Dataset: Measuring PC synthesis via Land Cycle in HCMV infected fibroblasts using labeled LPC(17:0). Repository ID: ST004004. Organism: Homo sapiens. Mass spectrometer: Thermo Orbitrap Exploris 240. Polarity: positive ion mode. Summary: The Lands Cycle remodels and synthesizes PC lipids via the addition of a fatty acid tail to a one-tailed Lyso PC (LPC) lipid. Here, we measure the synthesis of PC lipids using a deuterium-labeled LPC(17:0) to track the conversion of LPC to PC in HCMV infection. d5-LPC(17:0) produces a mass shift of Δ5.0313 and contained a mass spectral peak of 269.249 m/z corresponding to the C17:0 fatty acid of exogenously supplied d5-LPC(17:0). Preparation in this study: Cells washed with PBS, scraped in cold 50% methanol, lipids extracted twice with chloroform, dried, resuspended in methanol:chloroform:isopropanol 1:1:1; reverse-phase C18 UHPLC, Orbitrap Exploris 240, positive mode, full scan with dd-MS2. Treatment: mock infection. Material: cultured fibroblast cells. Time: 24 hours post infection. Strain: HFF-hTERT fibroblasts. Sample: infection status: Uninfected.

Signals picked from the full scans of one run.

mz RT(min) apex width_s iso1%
868.5822 6.52 1.4e5 9 -
696.5415 6.52 1.4e5 12 -
806.5543 6.52 5.8e4 9 -
366.3731 6.53 7.8e5 4 24
1026.6932 6.53 5.5e5 4 55
1048.6753 6.53 3.6e5 4 56
568.4571 6.53 2.6e5 6 34
467.4935 6.53 9.4e4 3 -
941.5124 6.53 9.3e4 4 52
1265.7713 6.53 8.1e4 4 84
933.5464 6.53 7.8e4 6 72
359.0285 6.53 6.9e4 9 -
430.0890 6.53 6.7e4 4 -
828.5631 6.53 6.2e4 4 -
448.1307 6.53 6.2e4 3 -
551.5032 6.53 6.0e4 4 -
674.5570 6.53 5.9e4 3 -
801.5527 6.54 5.1e5 4 61
914.5753 6.54 4.4e5 4 51
637.5193 6.54 1.1e5 4 -
1243.7877 6.54 7.8e4 4 56
517.4465 6.54 6.9e4 42 -
490.2287 6.54 6.4e4 27 -
699.5406 6.55 2.3e5 7 51
952.5939 6.55 9.4e4 3 -
684.4577 6.55 6.1e4 6 -
866.5751 6.56 8.1e5 9 55
589.5191 6.56 5.1e5 9 52
917.5125 6.56 4.9e5 4 48
240.2685 6.56 2.7e5 4 -
895.6060 6.56 2.7e5 4 59
919.5299 6.56 2.5e5 5 58
757.5378 6.56 2.5e5 8 51
885.6466 6.56 2.5e5 4 63
640.5875 6.56 1.7e5 6 -
974.6690 6.56 1.7e5 5 56
900.5630 6.56 1.4e5 8 76
985.4989 6.56 1.3e5 5 -
769.6114 6.56 9.6e4 18 -
844.6145 6.56 9.4e4 4 -
963.7455 6.56 8.4e4 3 -
767.5957 6.56 6.6e4 21 -
791.5293 6.56 6.6e4 9 -
546.3596 6.56 6.4e4 7 -
802.5954 6.57 7.9e5 10 47
463.3782 6.57 4.2e5 5 -
849.5491 6.57 4.1e5 8 55
445.3676 6.57 3.0e5 4 32
610.5769 6.57 2.2e5 6 46
926.2693 6.57 2.2e5 3 39
662.4760 6.57 1.9e5 6 45
924.2695 6.57 1.8e5 4 85
536.5036 6.57 1.7e5 5 -
431.3518 6.57 1.5e5 3 -
928.5899 6.57 1.5e5 7 66
911.4970 6.57 1.3e5 3 41
915.7239 6.57 1.3e5 3 -
490.4616 6.57 1.3e5 3 -
618.5501 6.57 1.1e5 4 -
480.4047 6.57 1.1e5 4 -
698.6297 6.57 1.1e5 7 -
827.5990 6.57 1.1e5 11 -
869.6637 6.57 1.1e5 7 50
780.5404 6.57 1.0e5 9 64
734.5614 6.57 9.7e4 4 -
656.5825 6.57 9.0e4 5 -
604.5145 6.57 8.7e4 4 -
979.4839 6.57 7.7e4 8 -
907.2599 6.57 7.2e4 13 -
761.5525 6.57 6.1e4 8 -
739.5291 6.57 5.6e4 4 -
1060.6756 6.58 6.6e5 4 58
711.5388 6.58 3.2e5 7 -
785.5312 6.58 2.9e5 5 -
762.2190 6.58 7.0e4 12 -
550.3526 6.58 6.9e4 23 -
521.3664 6.58 6.6e4 11 -
580.5774 6.58 6.1e4 3 -
780.5748 6.59 2.3e5 4 52
763.5460 6.59 1.8e5 4 48
741.5517 6.59 1.8e5 8 -
807.5121 6.59 1.1e5 4 -
708.5369 6.59 1.0e5 4 -
830.5904 6.59 9.6e4 4 -
843.5921 6.59 7.8e4 9 -
520.4207 6.59 6.9e4 3 -
686.5561 6.59 6.6e4 3 -
327.2894 6.60 1.0e5 6 -
341.3050 6.60 5.5e4 9 -
818.5901 6.61 3.4e5 6 51
823.5466 6.61 2.3e5 4 54
712.5444 6.61 1.4e5 6 -
845.5266 6.61 9.7e4 5 -
738.6240 6.61 8.9e4 5 -
606.5502 6.61 7.9e4 3 -
537.5071 6.61 6.9e4 4 -
786.6008 6.61 5.7e4 4 -
861.5480 6.62 8.2e5 5 51
548.5036 6.62 4.2e5 4 43
905.5122 6.62 3.8e5 5 59
938.6694 6.62 1.6e5 6 69
582.5504 6.62 1.4e5 4 50
875.4984 6.62 1.4e5 6 -
962.6697 6.62 1.3e5 4 54
949.5003 6.62 1.1e5 8 -
613.1822 6.62 9.5e4 10 -
899.4995 6.62 9.4e4 5 -
973.5004 6.62 9.1e4 4 -
943.4836 6.62 8.2e4 5 56
534.4882 6.62 6.9e4 4 -
916.5907 6.63 5.0e5 5 52
881.5127 6.63 4.9e5 6 56
469.3651 6.63 2.5e5 4 -
794.4924 6.63 1.4e5 12 46
967.4845 6.63 1.0e5 4 -
792.4763 6.63 6.2e4 6 -
809.5142 6.63 6.0e4 9 -
726.5045 6.64 6.8e5 11 44
921.5468 6.64 2.8e5 5 49
753.5462 6.64 1.7e5 9 -
734.5688 6.64 1.6e5 9 -
639.5345 6.64 1.3e5 5 -
890.6482 6.64 9.9e4 6 61
736.4922 6.64 9.3e4 8 -
852.6335 6.64 7.5e4 6 -
506.4567 6.64 6.7e4 3 -
688.4913 6.65 4.2e5 9 -
699.2559 6.65 1.4e5 77 -
1209.7842 6.65 1.2e5 4 56
710.4729 6.65 1.2e5 6 -
401.2793 6.65 9.9e4 6 -
480.4176 6.65 9.5e4 5 -
562.5191 6.65 6.4e4 3 -
420.2188 6.65 5.7e4 11 -
943.5272 6.65 5.5e4 4 -
738.5486 6.66 3.3e5 6 46
834.5284 6.66 9.7e4 7 -
442.2282 6.66 9.0e4 52 -
381.1674 6.67 1.8e5 110 -
266.2841 6.67 1.3e5 3 -
712.4908 6.67 1.1e5 6 -
1231.7636 6.67 8.8e4 3 -
512.5033 6.69 2.4e5 6 -
717.5712 6.69 1.4e5 3 -
871.6982 6.69 1.3e5 3 -
626.2345 6.69 1.0e5 16 -
795.5509 6.69 9.3e4 5 -
644.5730 6.69 7.4e4 8 -
656.5824 6.69 7.1e4 3 -
299.0616 6.70 2.2e5 6 -
502.3527 6.70 2.1e5 18 -
605.5413 6.70 1.9e5 5 -
689.4947 6.70 1.9e5 10 -
549.4707 6.70 1.5e5 8 -
795.6268 6.70 1.4e5 6 -
513.5071 6.70 1.3e5 4 -
427.1727 6.70 8.7e4 20 -
864.5674 6.71 6.4e5 7 -
343.0143 6.71 6.3e5 4 16
324.9863 6.71 5.5e5 4 -
750.5638 6.71 4.7e5 7 39
748.5122 6.71 4.4e5 17 59
878.6482 6.71 4.4e5 6 -
447.0987 6.71 3.1e5 4 -
886.6242 6.71 2.0e5 4 -
806.5904 6.71 1.9e5 6 -
761.2204 6.71 1.8e5 21 -
864.6399 6.71 1.8e5 4 -
760.5129 6.71 1.8e5 16 54
901.5131 6.71 1.1e5 5 -
281.0511 6.71 1.1e5 6 -
225.0429 6.72 7.0e5 4 -
371.0648 6.72 7.0e5 4 31
433.0818 6.72 6.8e5 4 -
342.9971 6.72 6.6e5 4 -
355.0699 6.72 4.6e5 4 -
907.5283 6.72 4.5e5 5 62
227.0221 6.72 2.8e5 5 -
357.0492 6.72 2.5e5 4 -
399.0597 6.72 2.0e5 4 -
241.0378 6.72 2.0e5 4 -
448.1003 6.72 1.7e5 5 -
568.3633 6.72 1.7e5 3 -
779.5410 6.72 1.7e5 10 -
427.3782 6.72 1.6e5 3 -
828.6105 6.72 1.5e5 14 -
975.5163 6.72 1.4e5 4 -
326.9655 6.72 1.4e5 4 -
354.3731 6.72 1.4e5 3 -
385.0442 6.72 1.3e5 4 -
811.5452 6.72 1.3e5 4 -
782.4926 6.72 1.2e5 6 -
1257.7845 6.72 1.0e5 5 -
489.1460 6.73 7.7e5 4 34
449.1143 6.73 4.3e5 4 -
461.1148 6.73 2.9e5 4 -
847.5309 6.73 2.7e5 4 -
344.9764 6.73 2.2e5 3 -
223.0272 6.73 1.5e5 4 -
363.0222 6.73 1.4e5 3 -
737.5550 6.73 1.3e5 5 -
772.5177 6.73 1.1e5 4 -
239.0586 6.73 1.0e5 4 -
700.2537 6.73 1.0e5 6 -
799.5308 6.73 9.0e4 4 -
604.5380 6.74 5.8e5 9 -
883.6789 6.74 3.7e5 5 70
933.5460 6.74 3.6e5 5 58
1235.7996 6.74 3.2e5 8 60
638.6556 6.74 3.0e5 6 48
842.5767 6.74 2.3e5 6 60
825.5440 6.74 2.0e5 7 -
844.5094 6.74 1.9e5 4 -
469.3286 6.74 1.9e5 9 -
565.5189 6.74 1.7e5 5 -
651.5340 6.74 1.6e5 3 -
1258.7840 6.74 1.6e5 4 -
862.6528 6.74 1.4e5 4 -
377.2152 6.74 1.3e5 18 -
528.4069 6.74 1.1e5 15 -
229.0014 6.74 1.1e5 4 -
464.2641 6.74 1.1e5 9 -
928.5910 6.75 6.0e5 5 65
692.5770 6.75 5.5e5 8 -
548.4671 6.75 4.4e5 9 -
721.5848 6.75 4.2e5 5 45
879.6517 6.75 4.0e5 3 -
553.3895 6.75 4.0e5 3 -
865.5710 6.75 2.9e5 5 -
766.5601 6.75 2.6e5 4 -
618.5125 6.75 2.3e5 3 -
770.4945 6.75 2.2e5 10 -
820.5079 6.75 2.0e5 6 -
722.4654 6.75 1.9e5 3 -
964.6848 6.75 1.7e5 7 -
827.5597 6.75 1.6e5 6 -
676.5270 6.75 1.5e5 6 -
912.5592 6.75 1.4e5 5 -
750.5073 6.76 2.3e5 4 -
721.4607 6.76 2.0e5 4 -
925.5149 6.76 1.7e5 9 -
790.5954 6.76 1.5e5 9 -
483.2717 6.76 1.4e5 9 -
698.4732 6.76 1.4e5 4 -
931.5274 6.77 4.8e5 6 48
876.6408 6.77 2.5e5 3 -
861.5332 6.77 2.2e5 3 -
826.5949 6.77 1.9e5 21 -
676.4911 6.78 5.0e5 6 -
624.2359 6.78 2.5e5 38 -
988.6849 6.78 2.1e5 9 -
762.5040 6.78 1.8e5 9 -
612.5183 6.78 1.0e5 3 -
804.5533 6.79 5.5e5 9 75
787.5271 6.79 5.3e5 7 -
898.6232 6.79 2.2e5 8 -
551.3708 6.79 2.0e5 8 -
419.2625 6.79 1.1e5 7 -
793.5422 6.80 7.6e5 8 48
723.0487 6.80 2.1e5 8 -
693.5815 6.80 1.6e5 4 -
802.4918 6.80 1.6e5 3 -
814.5965 6.80 1.2e5 4 -
741.5248 6.81 6.1e5 11 -
801.6919 6.81 5.1e5 4 76
1052.7093 6.81 5.0e5 4 54
726.0586 6.81 3.6e5 7 -
774.5283 6.81 3.2e5 16 63
904.6646 6.81 2.5e5 4 75
810.5352 6.81 2.3e5 8 -
513.4142 6.81 2.1e5 7 -
797.5843 6.81 2.0e5 10 -
771.6185 6.81 1.8e5 5 -
786.5280 6.81 1.8e5 19 -
792.5537 6.82 5.3e5 11 -
664.5271 6.82 3.9e5 8 50
648.5239 6.82 3.3e5 4 -
371.3061 6.82 2.4e5 7 -
976.6852 6.82 2.3e5 5 -
809.5742 6.82 2.2e5 15 -
855.5154 6.82 2.2e5 7 -
743.5855 6.82 1.7e5 8 -
895.5281 6.83 3.9e5 7 76
952.6843 6.83 2.5e5 3 -
731.5717 6.83 1.8e5 4 -
1261.8131 6.84 4.8e5 6 93
520.5085 6.84 4.7e5 5 -
919.5287 6.84 4.3e5 6 39
873.6224 6.84 3.7e5 4 -
935.5616 6.84 2.9e5 6 79
919.6103 6.84 2.8e5 9 -
520.3629 6.84 2.2e5 26 -
902.5802 6.84 1.8e5 4 -
653.5507 6.84 1.7e5 5 -
572.4882 6.85 6.1e5 10 46
534.4519 6.85 5.1e5 3 -
341.2685 6.85 3.7e5 8 -
506.4203 6.85 2.8e5 4 -
564.4294 6.85 2.3e5 4 -
977.6881 6.85 2.1e5 4 -
1283.7955 6.85 2.1e5 7 -
557.4525 6.85 2.0e5 4 -
534.3704 6.85 1.9e5 4 -
383.3306 6.85 1.2e5 4 -
517.3439 6.86 7.6e5 7 34
930.6067 6.86 6.3e5 5 71
520.4357 6.86 3.2e5 3 -
739.5093 6.86 3.1e5 10 -
714.5065 6.87 4.6e5 14 57
618.4647 6.87 4.4e5 6 -
710.5571 6.87 2.1e5 5 -
568.3628 6.87 2.0e5 9 -
562.4103 6.87 1.4e5 5 -
536.4003 6.88 4.5e5 11 -
808.5088 6.88 2.9e5 9 -
774.5898 6.88 2.1e5 11 -
641.5506 6.88 1.8e5 10 -
664.4915 6.88 1.5e5 6 -
738.5068 6.89 4.8e5 10 -
923.5615 6.89 2.8e5 11 -
746.4712 6.89 1.5e5 4 -
724.4893 6.91 5.8e5 6 40
806.4917 6.91 3.1e5 9 -
450.3577 6.91 2.1e5 10 -
918.6070 6.92 4.3e5 9 -
820.5093 6.92 2.2e5 11 -
736.4883 6.92 1.4e5 4 -
510.4880 6.93 6.9e5 5 38
834.5242 6.93 4.4e5 11 -
441.2248 6.93 3.9e5 10 -
423.3808 6.93 2.6e5 3 -
489.2245 6.93 1.7e5 12 -
398.3628 6.93 1.5e5 4 -
504.4045 6.93 1.4e5 3 -
474.4667 6.93 1.2e5 2 -
532.4696 6.94 4.1e5 4 41
611.6084 6.94 2.9e5 4 -
1271.7960 6.94 2.0e5 4 99
851.5118 6.94 1.3e5 4 -
400.1816 6.94 1.2e5 9 -
1249.8146 6.95 5.2e5 6 62
796.5087 6.95 4.0e5 8 56
651.5666 6.95 2.9e5 7 57
830.5694 6.95 2.1e5 7 -
761.2208 6.95 1.9e5 11 -
846.5235 6.95 1.9e5 7 -
856.5917 6.96 4.3e5 4 51
693.6135 6.96 4.0e5 6 51
861.5468 6.96 3.5e5 3 49
811.5279 6.96 3.1e5 12 -
579.5343 6.96 3.0e5 5 -
835.5273 6.96 3.0e5 8 -
900.6391 6.96 1.4e5 3 -
812.5869 6.96 1.4e5 3 -
764.6401 6.97 5.8e5 6 -
858.5254 6.97 3.7e5 8 -
621.4066 6.97 2.8e5 3 -
1076.7075 6.97 2.5e5 4 -
613.5148 6.97 2.3e5 7 -
502.3525 6.97 2.2e5 13 -
691.5478 6.97 2.1e5 7 -
736.5844 6.98 4.8e5 4 -
1054.7259 6.98 3.0e5 4 71
804.6109 6.98 2.9e5 7 -
607.4340 6.98 2.6e5 6 -
897.6947 6.98 2.4e5 7 -
668.6185 6.98 2.3e5 6 -
569.4771 6.98 1.9e5 6 -
355.0699 6.98 1.8e5 7 -
502.4099 6.98 1.5e5 6 -
832.5085 6.98 1.4e5 7 -
767.5360 6.99 7.5e5 8 -
899.5618 6.99 7.4e5 7 57
617.5502 6.99 5.8e5 7 -
368.3885 6.99 5.5e5 4 -
810.5262 6.99 5.1e5 10 -
777.5237 6.99 3.4e5 9 -
921.5434 6.99 2.0e5 6 70
805.5760 6.99 1.6e5 5 -
644.5742 6.99 1.4e5 5 -
570.4807 6.99 1.3e5 4 -
377.2153 6.99 1.2e5 3 -
877.5805 7.00 5.2e5 7 -
540.5346 7.00 3.8e5 4 -
786.5046 7.00 2.2e5 3 -
803.7087 7.00 2.2e5 3 -
427.4144 7.00 2.2e5 3 -
614.5178 7.00 1.3e5 4 -
385.3466 7.01 7.3e5 4 30
778.5343 7.01 5.7e5 9 -
741.0538 7.01 2.3e5 5 72
832.2409 7.01 2.1e5 13 -
423.2139 7.01 1.9e5 10 -
444.4410 7.01 1.9e5 3 -
449.3964 7.01 1.8e5 4 -
453.3940 7.01 1.7e5 5 -
776.5196 7.02 6.2e5 11 -
562.4098 7.02 1.8e5 3 -
618.5534 7.03 2.7e5 7 -
755.0373 7.04 2.7e5 4 -
